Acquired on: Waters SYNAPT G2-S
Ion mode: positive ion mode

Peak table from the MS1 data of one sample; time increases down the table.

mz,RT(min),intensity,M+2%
393.100,7.96,5.1e2,-
226.069,7.98,1.7e3,-
404.058,7.98,1.6e3,-
420.031,7.98,1.4e3,-
178.050,7.98,1.4e3,-
227.104,7.98,9.6e2,-
315.155,7.98,9.0e2,-
160.039,7.98,8.9e2,-
240.086,7.98,8.8e2,-
541.259,7.98,8.2e2,-
188.035,7.98,7.6e2,-
231.086,7.98,5.6e2,-
201.066,7.98,5.6e2,-
250.155,7.98,4.8e2,-
144.065,8.00,2.5e3,-
142.050,8.00,2.0e3,-
212.103,8.00,1.6e3,-
234.098,8.00,8.2e2,-
124.040,8.00,7.0e2,-
598.276,8.00,6.6e2,-
127.087,8.00,5.9e2,-
202.071,8.00,5.0e2,-
290.087,8.02,2.3e3,-
344.134,8.02,2.2e3,-
259.093,8.02,2.1e3,-
155.082,8.02,2.0e3,-
168.102,8.02,1.7e3,-
151.075,8.02,1.4e3,-
256.094,8.02,9.9e2,-
425.239,8.02,9.7e2,-
197.044,8.02,9.5e2,-
348.090,8.02,9.0e2,-
364.064,8.02,8.3e2,-
486.196,8.02,6.4e2,-
214.071,8.02,6.1e2,-
273.075,8.02,5.6e2,-
308.097,8.02,5.4e2,-
232.082,8.02,5.3e2,-
336.105,8.02,5.1e2,-
319.126,8.02,4.9e2,-
211.071,8.03,2.0e3,-
312.155,8.03,1.3e3,-
265.085,8.03,1.2e3,-
431.250,8.03,9.3e2,-
381.117,8.03,7.6e2,-
194.045,8.03,6.5e2,-
167.034,8.03,4.6e2,-
360.129,8.05,2.1e3,-
176.092,8.05,2.0e3,-
568.272,8.05,2.0e3,-
116.071,8.05,1.7e3,-
310.175,8.05,1.1e3,-
598.282,8.05,9.2e2,-
365.143,8.05,8.4e2,-
277.102,8.05,7.3e2,-
136.039,8.05,7.3e2,-
288.083,8.05,5.5e2,-
231.068,8.07,1.6e3,-
300.155,8.07,1.3e3,-
272.123,8.07,1.0e3,-
207.065,8.07,9.2e2,-
312.106,8.07,7.7e2,-
197.139,8.07,6.9e2,-
301.153,8.07,6.4e2,-
153.066,8.07,6.1e2,-
226.120,8.07,6.1e2,-
128.071,8.07,5.8e2,-
135.044,8.07,5.4e2,-
653.133,8.07,5.2e2,-
385.147,8.07,5.1e2,-
196.060,8.10,2.5e3,-
213.087,8.10,1.6e3,-
238.038,8.10,1.1e3,-
126.022,8.10,1.0e3,-
274.059,8.10,9.6e2,-
472.106,8.10,8.5e2,-
109.076,8.10,6.5e2,-
192.032,8.10,6.0e2,-
195.076,8.10,5.9e2,-
328.079,8.10,5.8e2,-
227.102,8.11,9.3e2,-
270.101,8.11,9.2e2,-
297.095,8.11,6.4e2,-
378.115,8.11,5.7e2,-
383.191,8.11,4.9e2,-
125.071,8.11,4.8e2,-
234.134,8.11,4.6e2,-
255.084,8.13,8.4e2,-
299.110,8.13,6.4e2,-
258.096,8.13,5.9e2,-
213.076,8.15,1.3e3,-
129.055,8.15,9.3e2,-
622.844,8.15,7.0e2,-
302.134,8.16,1.1e3,-
408.179,8.16,1.0e3,-
102.055,8.16,5.3e2,-
141.102,8.16,5.2e2,-
360.128,8.18,1.9e3,-
204.134,8.18,7.7e2,-
468.196,8.18,6.6e2,-
